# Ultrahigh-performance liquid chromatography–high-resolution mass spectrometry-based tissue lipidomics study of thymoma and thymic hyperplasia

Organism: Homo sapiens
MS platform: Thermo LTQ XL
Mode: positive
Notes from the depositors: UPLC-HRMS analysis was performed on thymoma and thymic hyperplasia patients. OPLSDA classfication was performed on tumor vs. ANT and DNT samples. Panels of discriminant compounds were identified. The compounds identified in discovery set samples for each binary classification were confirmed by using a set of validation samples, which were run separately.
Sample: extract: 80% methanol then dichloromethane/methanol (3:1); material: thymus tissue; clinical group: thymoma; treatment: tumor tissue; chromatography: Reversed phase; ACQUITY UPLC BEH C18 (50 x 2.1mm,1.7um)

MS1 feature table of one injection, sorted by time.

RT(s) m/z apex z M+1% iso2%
486 823.626 2.2e4 - - -
486 794.460 1.5e4 - - -
486 795.501 1.5e4 - - -
487 818.565 3.1e4 1 67 -
487 794.723 2.6e4 1 40 -
487 770.571 2.0e4 1 55 -
487 816.583 2.0e4 - - -
489 568.564 1.4e5 1 34 -
489 795.568 3.3e4 - - -
489 794.662 2.9e4 - - -
489 794.473 2.0e4 - - -
490 792.571 7.2e4 1 47 -
490 528.306 1.7e4 - - -
491 196.799 2.9e4 - - -
492 794.695 1.8e4 - - -
492 795.552 1.4e4 - - -
494 800.602 4.4e4 - - -
494 196.794 2.6e4 - - -
494 784.554 2.0e4 - - -
494 772.550 2.7e4 1 45 -
495 196.796 3.0e4 - - -
497 860.612 1.5e5 1 51 -
497 811.567 2.6e4 - - -
497 836.576 1.6e4 - - -
497 810.695 1.5e4 - - -
497 810.498 1.4e4 - - -
497 768.615 1.4e4 - - -
498 123.054 3.6e4 - - -
498 810.680 1.6e4 - - -
498 269.303 1.5e4 - - -
499 724.583 1.7e4 - - -
499 810.508 1.4e4 - - -
500 641.554 4.1e4 - - -
500 846.632 3.3e4 - - -
500 810.654 2.3e4 1 46 -
501 810.564 5.5e4 - - -
501 311.330 3.1e4 - - -
501 745.545 2.6e4 - - -
501 604.579 2.0e4 - - -
501 551.299 2.0e4 - - -
501 773.624 1.9e4 - - -
502 268.299 1.0e5 - - -
502 810.640 4.6e4 1 48 -
502 198.684 2.5e4 - - -
502 810.538 2.3e4 1 49 -
502 745.557 2.1e4 - - -
502 814.610 1.8e4 - - -
502 627.509 1.8e4 - - -
502 834.641 1.7e4 - - -
502 269.283 1.4e4 - - -
503 780.587 1.5e4 - - -
503 807.614 1.4e4 - - -
503 640.550 7.3e4 - - -
503 836.641 3.3e4 - - -
503 681.503 3.0e4 - - -
503 764.572 2.0e4 - - -
503 742.570 1.4e4 - - -
503 750.576 1.4e4 - - -
504 736.541 7.5e4 1 62 -
504 727.535 5.7e4 - - -
504 724.552 3.4e4 - - -
504 836.580 1.9e4 - - -
504 774.612 1.7e4 - - -
504 627.497 1.7e4 - - -
505 724.496 3.1e4 - - -
505 551.304 2.7e4 1 45 -
505 744.625 2.7e4 1 48 -
505 768.518 2.5e4 1 53 -
505 495.232 1.9e4 1 35 -
505 714.586 1.5e4 - - -
506 800.615 6.2e4 1 51 16
506 196.801 3.6e4 - - -
506 601.495 1.7e4 - - -
506 628.513 1.6e4 - - -
506 429.299 1.6e4 - - -
507 680.537 1.5e4 - - -
507 607.384 1.4e4 - - -
508 607.375 2.5e4 1 54 -
508 594.580 2.4e4 1 50 -
508 724.503 2.0e4 - - -
508 812.625 1.8e4 - - -
509 768.530 4.0e4 1 46 -
509 708.491 1.7e4 - - -
510 198.690 2.2e4 - - -
511 174.160 2.8e4 - - -
511 744.658 1.6e4 - - -
512 768.603 2.9e4 - - -
512 771.582 1.9e4 - - -
512 582.507 1.7e4 - - -
512 704.521 1.4e4 - - -
512 100.736 9.9e4 - - -
512 658.539 8.5e4 1 41 -
512 237.091 7.4e4 - - -
512 792.587 3.2e4 1 53 -
512 814.627 2.8e4 - - -
512 825.643 1.5e4 1 65 -
513 780.550 5.2e4 1 36 -
513 768.518 2.0e4 - - -
513 733.556 2.0e4 - - -
513 756.538 1.8e4 - - -
513 890.579 1.7e4 - - -
514 777.559 3.7e4 - - -
514 684.554 2.6e4 1 42 -
514 113.107 2.4e4 - - -
514 666.566 2.1e4 1 67 -
514 384.346 1.9e4 - - -
515 100.736 1.0e5 - - -
515 100.847 4.7e4 - - -
515 934.634 2.3e4 1 53 -
515 719.604 1.7e4 1 54 -
516 177.033 5.2e4 - - -
516 608.523 4.4e4 1 40 -
517 196.796 2.5e4 - - -
517 771.568 1.8e4 - - -
517 730.537 1.7e4 - - -
518 776.555 8.3e4 - - -
518 1121.085 3.7e4 1 80 29
518 560.499 3.3e4 1 33 -
518 796.571 1.6e4 - - -
519 102.127 1.2e5 - - -
519 1098.009 3.4e4 1 72 37
520 539.500 1.9e4 - - -
520 889.578 1.6e4 - - -
521 782.602 1.9e4 1 58 -
521 704.558 1.5e4 - - -
521 756.549 4.0e4 - - -
521 727.547 1.7e4 - - -
523 198.679 2.6e4 - - -
523 734.270 2.1e4 - - -
523 522.513 2.0e4 - - -
524 734.495 8.9e4 1 51 -
524 734.646 8.0e4 1 58 -
524 795.569 7.3e4 - - -
524 734.752 4.0e4 - - -
524 737.593 3.8e4 - - -
524 757.553 1.9e4 - - -
524 734.336 1.8e4 2 137 -
524 538.472 1.7e4 - - -
524 735.008 1.7e4 3 97 -
524 734.990 1.7e4 3 94 -
524 627.496 1.6e4 - - -
524 735.144 1.5e4 - - -
525 163.128 3.6e4 - - -
525 734.855 3.2e4 - - -
525 734.280 2.9e4 2 86 -
525 734.302 2.6e4 2 109 -
525 734.876 2.0e4 - - -
525 734.258 2.0e4 - - -
525 734.233 1.9e4 1 62 -
525 847.636 1.5e4 - - -
525 735.685 1.4e4 - - -
526 166.130 6.0e4 - - -
526 196.802 5.4e4 - - -
526 163.239 2.8e4 - - -
526 183.770 2.2e4 - - -
526 825.615 2.2e4 - - -
526 734.945 2.0e4 - - -
526 735.048 2.0e4 3 92 -
526 850.534 1.7e4 - - -
526 734.969 1.7e4 - - -
527 734.341 2.8e4 2 101 -
527 734.823 2.7e4 2 58 -
527 734.310 2.7e4 2 108 -
527 734.322 2.6e4 2 98 -
527 734.364 2.4e4 3 209 -
527 734.866 2.4e4 - - -
527 735.701 2.0e4 - - -
527 735.092 1.5e4 3 145 -
528 734.516 1.1e5 1 46 -
528 734.664 7.5e4 1 39 -
528 752.557 6.7e4 1 49 15
528 183.645 6.3e4 - - -
528 734.687 6.0e4 - - -
528 734.724 4.0e4 1 48 -
528 761.540 3.6e4 - - -
528 734.890 2.9e4 2 63 -
528 734.403 2.9e4 3 129 -
528 735.462 2.8e4 - - -
528 429.307 2.2e4 - - -
528 736.886 2.0e4 1 56 -
528 734.246 2.0e4 1 61 -
528 734.290 1.7e4 2 137 -
528 734.961 1.6e4 - - -
528 734.936 1.5e4 - - -
529 734.625 1.2e5 1 48 13
529 734.653 8.7e4 1 33 -
529 734.480 8.0e4 1 54 17
529 735.626 5.5e4 1 28 -
529 734.717 4.8e4 - - -
529 734.415 4.5e4 2 47 -
529 186.854 3.9e4 - - -
529 800.603 3.7e4 - - -
529 735.654 3.2e4 - - -
529 183.895 3.0e4 - - -
529 735.410 2.1e4 - - -
529 186.976 2.1e4 - - -
529 734.311 1.9e4 - - -
529 734.921 1.4e4 2 137 -
529 735.615 9.0e4 - - -
529 736.597 3.8e4 - - -
529 734.763 3.2e4 - - -
529 736.548 3.0e4 - - -
529 735.499 3.0e4 - - -
529 965.916 1.7e4 - - -
529 735.359 1.6e4 - - -
530 166.019 1.3e5 - - -
530 166.131 9.5e4 - - -
530 734.677 5.4e4 - - -
530 824.612 3.4e4 - - -
530 735.463 2.8e4 - - -
530 965.937 1.8e4 - - -
530 701.529 1.7e4 - - -
531 196.796 5.2e4 - - -
531 198.684 4.0e4 - - -
531 734.446 3.1e4 1 65 -
531 761.451 2.3e4 - - -
531 166.241 1.8e4 - - -
531 186.982 1.8e4 - - -
531 736.520 1.5e4 - - -
531 762.898 1.4e4 - - -
532 761.526 7.9e4 - - -
532 761.482 5.0e4 1 39 -
532 169.021 4.2e4 - - -
532 760.274 2.1e4 - - -
532 762.516 2.0e4 - - -
532 429.297 2.0e4 - - -
532 761.265 2.0e4 - - -
532 734.258 1.4e4 - - -
533 761.490 3.8e4 1 53 -
533 760.917 2.8e4 2 112 -
533 760.262 2.3e4 - - -
534 763.609 5.6e4 - - -
534 794.733 2.9e4 - - -
534 761.253 1.7e4 2 143 -
535 760.689 1.0e5 - - -
535 760.498 1.0e5 - - -
535 761.642 9.4e4 - - -
535 760.466 9.3e4 - - -
535 764.592 7.9e4 - - -
535 196.799 6.2e4 - - -
535 760.771 4.6e4 2 55 -
535 760.350 4.6e4 3 211 -
535 760.829 4.4e4 2 56 -
535 760.877 3.3e4 2 64 -
535 760.311 3.1e4 1 57 -
535 760.850 3.0e4 2 82 -
535 761.434 2.8e4 3 79 -
535 763.075 1.4e4 - - -
536 700.526 5.4e4 - - -
536 635.642 2.9e4 - - -
536 760.321 2.4e4 1 75 -
536 761.083 2.0e4 3 153 -
536 760.220 1.6e4 - - -
536 760.382 4.5e4 3 180 -
536 760.278 3.3e4 2 129 -
536 760.307 3.3e4 1 55 -
536 760.977 2.4e4 3 74 -
536 760.232 2.4e4 1 53 -
536 760.943 2.3e4 3 110 -
536 761.200 2.3e4 - - -
536 761.827 2.0e4 - - -
536 760.186 1.7e4 - - -
536 761.979 1.4e4 2 118 -
537 190.148 8.2e4 2 16 -
537 760.928 3.6e4 2 74 -
537 190.274 3.5e4 - - -
537 760.896 3.1e4 3 80 -
537 760.335 3.0e4 - - -
537 759.584 2.3e4 - - -
537 760.951 2.2e4 3 112 -
537 761.165 2.2e4 3 214 -
537 760.251 2.0e4 - - -
537 761.029 1.9e4 - - -
537 618.187 1.7e4 - - -
537 761.929 1.5e4 - - -
538 761.423 3.7e4 3 76 -
538 760.967 3.0e4 2 146 -
538 760.204 2.7e4 1 59 -
538 764.608 2.6e4 - - -
538 760.239 2.5e4 1 50 -
538 760.294 2.3e4 1 75 -
538 761.005 1.9e4 3 126 -
538 760.190 1.6e4 - - -
538 761.873 1.4e4 - - -
538 760.103 1.4e4 - - -
538 765.595 1.4e4 - - -
539 760.667 1.4e5 1 46 -
539 760.508 1.2e5 1 41 -
539 760.490 9.4e4 1 50 -
539 762.618 6.6e4 - - -
539 196.799 5.5e4 - - -
539 283.741 5.0e4 - - -
539 760.435 4.6e4 1 57 -
539 820.616 4.3e4 - - -
539 760.797 3.8e4 3 70 -
539 190.399 3.6e4 - - -
539 760.849 3.2e4 - - -
539 761.744 2.7e4 - - -
539 761.106 2.6e4 3 101 -
539 169.132 2.5e4 - - -
539 760.157 2.4e4 1 70 -
539 760.933 2.1e4 2 126 -
539 760.986 2.1e4 3 113 -
539 761.061 2.0e4 3 150 -
539 760.142 1.9e4 - - -
539 766.713 1.4e4 - - -
540 564.533 4.9e4 1 52 -
540 770.618 4.4e4 - - -
540 760.373 4.2e4 3 199 -
540 761.019 2.3e4 3 94 -
540 761.140 2.1e4 3 210 -
540 761.048 1.9e4 - - -
540 761.114 1.9e4 3 144 -
540 198.694 1.7e4 - - -
540 760.995 1.6e4 3 144 -
540 196.879 1.4e4 - - -
541 760.478 8.5e4 1 51 -
541 196.802 5.3e4 - - -
541 761.689 4.8e4 1 25 -
541 761.736 2.3e4 - - -
541 760.177 1.7e4 - - -
542 810.565 9.8e4 - - -
542 760.888 3.3e4 - - -
542 763.025 2.7e4 1 54 -
542 760.324 2.7e4 - - -
542 761.184 1.9e4 - - -
542 876.550 1.8e4 - - -
542 760.119 1.8e4 - - -
543 760.656 1.5e5 1 43 -
543 810.631 1.0e5 1 50 -
543 634.539 9.6e4 1 45 -
543 760.671 8.1e4 1 49 -
543 730.537 2.6e4 - - -
543 821.620 2.3e4 - - -
543 761.376 2.2e4 - - -
543 761.223 1.7e4 - - -
543 762.950 1.6e4 - - -
543 760.521 1.2e5 - - -
543 760.405 4.2e4 3 139 -
543 760.362 4.2e4 2 73 -
543 760.817 3.9e4 - - -
543 198.682 3.9e4 - - -
543 810.676 3.5e4 1 53 -
543 810.512 2.5e4 - - -
543 761.350 2.3e4 3 176 -
543 618.203 2.2e4 - - -
543 762.718 1.9e4 - - -
543 763.332 1.4e4 - - -
543 202.903 1.4e4 - - -
543 762.808 1.4e4 - - -
544 760.837 3.4e4 1 43 -
544 760.281 2.7e4 2 116 -
544 761.193 2.1e4 2 90 -
544 760.957 1.8e4 - - -
545 760.727 5.8e4 - - -
545 761.439 3.2e4 - - -
545 429.305 2.0e4 - - -
545 965.940 1.9e4 - - -
545 196.251 1.5e4 - - -
545 762.755 1.4e4 - - -
546 769.554 6.5e4 - - -
546 811.579 6.0e4 - - -
546 762.628 4.3e4 - - -
546 797.641 3.5e4 - - -
546 760.838 2.9e4 - - -
546 202.652 2.6e4 - - -
547 760.648 9.8e4 - - -
547 811.561 3.8e4 - - -
547 810.525 3.5e4 1 70 -
547 786.681 3.4e4 - - -
547 810.668 3.2e4 1 52 -
547 282.279 1.4e4 - - -
548 810.533 4.5e4 1 54 -
548 810.488 2.3e4 - - -
548 810.710 2.0e4 - - -
548 762.544 1.8e4 - - -
549 760.349 2.6e4 - - -
549 171.800 1.7e4 - - -
549 760.285 1.5e4 1 77 -
550 706.573 5.7e4 - - -
550 198.687 3.3e4 - - -
550 888.643 2.2e4 - - -
550 810.697 2.2e4 - - -
550 810.725 2.0e4 - - -
550 760.962 1.9e4 2 128 -
550 787.494 1.8e4 - - -
550 786.834 1.7e4 - - -
550 784.639 1.4e4 - - -
551 273.493 3.7e4 - - -
551 761.512 2.4e4 - - -
551 810.516 1.9e4 - - -
551 810.463 1.7e4 - - -
551 768.551 1.4e5 - - -
551 757.622 4.1e4 1 49 -
551 198.684 3.7e4 - - -
551 811.643 3.6e4 - - -
551 193.359 2.2e4 - - -
552 783.634 3.4e4 - - -
552 813.633 3.2e4 - - -
552 171.911 1.7e4 - - -
